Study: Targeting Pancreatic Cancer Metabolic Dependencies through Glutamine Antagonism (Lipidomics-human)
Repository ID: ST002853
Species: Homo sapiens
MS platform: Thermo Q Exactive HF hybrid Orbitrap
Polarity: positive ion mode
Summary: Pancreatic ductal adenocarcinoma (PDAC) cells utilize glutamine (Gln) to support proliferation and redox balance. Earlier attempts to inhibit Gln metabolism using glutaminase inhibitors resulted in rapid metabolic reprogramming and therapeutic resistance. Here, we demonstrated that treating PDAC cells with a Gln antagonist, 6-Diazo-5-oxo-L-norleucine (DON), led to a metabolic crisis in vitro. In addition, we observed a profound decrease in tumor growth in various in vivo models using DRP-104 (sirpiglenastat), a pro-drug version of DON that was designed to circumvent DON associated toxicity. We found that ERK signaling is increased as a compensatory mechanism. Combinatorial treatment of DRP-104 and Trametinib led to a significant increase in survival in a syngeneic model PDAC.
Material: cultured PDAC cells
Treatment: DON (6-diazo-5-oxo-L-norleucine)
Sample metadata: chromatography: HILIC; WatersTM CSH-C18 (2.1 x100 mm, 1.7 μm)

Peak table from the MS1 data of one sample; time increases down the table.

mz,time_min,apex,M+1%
396.204,9.03,2.3e4,-
121.465,9.05,1.1e5,-
121.509,9.05,1.0e5,-
284.098,9.05,1.0e5,-
121.487,9.05,5.2e4,-
320.152,9.05,3.8e4,-
262.052,9.05,3.3e4,-
335.086,9.05,2.9e4,-
279.113,9.05,2.8e4,-
145.014,9.05,2.3e4,-
257.185,9.05,2.2e4,-
212.040,9.07,9.3e4,-
115.051,9.07,4.4e4,-
148.072,9.07,2.5e4,-
152.057,9.09,1.5e5,-
77.776,9.09,7.2e4,-
133.061,9.09,3.8e4,-
347.242,9.09,2.4e4,-
122.061,9.11,1.9e5,-
306.080,9.11,1.4e5,-
350.155,9.11,1.2e5,-
77.719,9.11,3.9e4,-
334.105,9.11,2.9e4,-
77.780,9.11,2.3e4,-
547.164,9.13,5.2e4,-
322.054,9.13,3.4e4,-
121.506,9.13,3.4e4,-
121.461,9.13,3.2e4,-
121.511,9.16,1.9e5,-
70.076,9.16,1.8e5,-
77.764,9.16,6.4e4,-
485.968,9.16,6.2e4,-
77.768,9.16,5.5e4,-
121.517,9.16,5.3e4,-
83.061,9.16,5.2e4,-
77.746,9.16,4.7e4,-
312.122,9.16,4.6e4,-
121.472,9.16,4.0e4,-
77.787,9.16,3.6e4,-
75.088,9.16,3.6e4,-
118.066,9.16,3.4e4,-
121.461,9.16,2.9e4,-
121.440,9.16,2.5e4,-
77.735,9.16,2.3e4,-
121.466,9.18,8.9e4,-
123.090,9.18,4.3e4,-
194.048,9.18,4.3e4,-
486.141,9.18,4.3e4,-
77.752,9.18,4.3e4,-
184.108,9.18,3.4e4,-
200.027,9.18,3.1e4,-
74.024,9.18,2.5e4,-
117.051,9.20,1.8e5,-
116.095,9.20,1.7e5,-
121.512,9.20,1.2e5,-
116.057,9.20,1.1e5,-
116.368,9.20,9.7e4,-
121.445,9.20,9.6e4,-
338.074,9.20,8.0e4,-
121.533,9.20,6.5e4,-
144.066,9.20,6.2e4,-
75.065,9.20,5.7e4,-
166.048,9.20,4.9e4,-
116.025,9.20,4.9e4,-
116.099,9.20,4.3e4,-
77.753,9.20,3.9e4,-
74.079,9.20,3.5e4,-
77.798,9.20,3.2e4,-
116.041,9.20,3.2e4,-
121.555,9.20,2.8e4,-
77.744,9.20,2.7e4,-
121.765,9.20,2.7e4,-
269.080,9.20,2.7e4,-
121.578,9.20,2.5e4,-
215.981,9.20,2.5e4,-
220.212,9.20,2.4e4,-
121.495,9.20,2.3e4,-
408.110,9.20,2.2e4,-
77.742,9.22,1.3e5,-
77.764,9.22,1.3e5,-
236.071,9.22,1.1e5,-
115.776,9.22,1.0e5,27
77.775,9.22,9.7e4,-
327.158,9.22,9.1e4,-
71.063,9.22,7.6e4,-
261.144,9.22,6.5e4,-
384.144,9.22,5.9e4,-
77.719,9.22,5.7e4,-
406.126,9.22,4.8e4,-
486.136,9.22,4.5e4,-
203.139,9.22,4.4e4,-
400.146,9.22,3.6e4,-
130.132,9.22,3.5e4,-
316.121,9.22,3.5e4,-
93.476,9.22,3.3e4,-
121.522,9.22,3.1e4,-
240.587,9.22,2.8e4,-
86.968,9.22,2.7e4,-
412.139,9.22,2.4e4,-
141.139,9.22,2.4e4,-
365.105,9.22,2.3e4,-
147.984,9.22,2.2e4,-
307.064,9.25,1.9e5,16
121.510,9.25,1.5e5,-
77.765,9.25,1.5e5,-
77.741,9.25,1.5e5,-
77.730,9.25,1.2e5,-
103.033,9.25,1.2e5,-
121.445,9.25,1.1e5,-
485.955,9.25,8.6e4,-
121.532,9.25,8.4e4,-
310.106,9.25,8.2e4,-
285.082,9.25,8.2e4,-
121.488,9.25,7.4e4,-
235.036,9.25,6.7e4,-
332.089,9.25,5.4e4,-
77.753,9.25,5.1e4,-
297.079,9.25,4.9e4,-
485.782,9.25,4.7e4,-
231.134,9.25,4.7e4,-
68.050,9.25,4.5e4,-
121.500,9.25,4.5e4,-
77.758,9.25,4.4e4,-
331.054,9.25,3.9e4,-
382.315,9.25,3.7e4,-
77.787,9.25,3.5e4,-
221.017,9.25,3.1e4,-
224.059,9.25,2.9e4,-
121.401,9.25,2.9e4,-
253.115,9.25,2.8e4,-
329.046,9.25,2.7e4,-
177.112,9.25,2.6e4,-
77.708,9.25,2.4e4,-
277.097,9.25,2.3e4,-
213.055,9.25,2.3e4,-
86.968,9.25,2.3e4,-
518.948,9.25,2.3e4,-
174.160,9.27,1.1e5,-
77.776,9.27,1.1e5,-
485.962,9.27,1.0e5,-
125.954,9.27,6.0e4,-
219.019,9.27,4.7e4,-
172.133,9.27,4.4e4,-
121.523,9.27,4.1e4,-
77.770,9.27,3.7e4,-
93.475,9.27,2.7e4,-
803.986,9.27,2.3e4,-
77.733,9.27,2.2e4,-
216.034,9.27,2.2e4,-
77.764,9.29,1.8e5,-
121.489,9.29,1.4e5,-
115.774,9.29,1.3e5,-
116.369,9.29,1.1e5,-
77.731,9.29,1.1e5,-
115.798,9.29,1.1e5,-
116.345,9.29,8.7e4,-
160.097,9.29,7.2e4,-
74.073,9.29,6.6e4,-
157.097,9.29,6.3e4,-
75.088,9.29,5.5e4,-
122.406,9.29,3.8e4,-
121.790,9.29,3.7e4,-
323.038,9.29,3.6e4,-
242.084,9.29,3.5e4,-
154.027,9.29,2.6e4,-
77.781,9.29,2.4e4,-
77.742,9.31,1.6e5,-
116.053,9.31,1.1e5,-
121.534,9.31,8.6e4,-
116.022,9.31,6.3e4,-
77.719,9.31,6.2e4,-
77.770,9.31,4.8e4,-
116.100,9.31,4.4e4,-
485.791,9.31,4.0e4,-
71.073,9.31,3.8e4,-
121.514,9.31,3.7e4,-
77.708,9.31,2.7e4,-
328.160,9.31,2.6e4,-
116.089,9.33,7.5e4,-
116.118,9.33,6.9e4,-
189.123,9.33,3.2e4,-
121.499,9.33,3.0e4,-
139.123,9.33,3.0e4,-
158.092,9.33,2.2e4,-
77.742,9.35,1.2e5,-
77.776,9.35,8.4e4,-
121.534,9.35,6.0e4,-
803.652,9.35,3.7e4,-
121.502,9.35,3.1e4,-
125.083,9.35,3.0e4,-
77.746,9.35,2.8e4,-
121.504,9.35,2.6e4,-
121.474,9.35,2.3e4,-
335.091,9.37,4.4e4,-
357.073,9.37,2.4e4,-
77.747,9.37,2.3e4,-
122.109,9.40,1.9e5,-
280.150,9.40,1.5e5,-
120.081,9.40,1.4e5,-
123.955,9.40,8.9e4,-
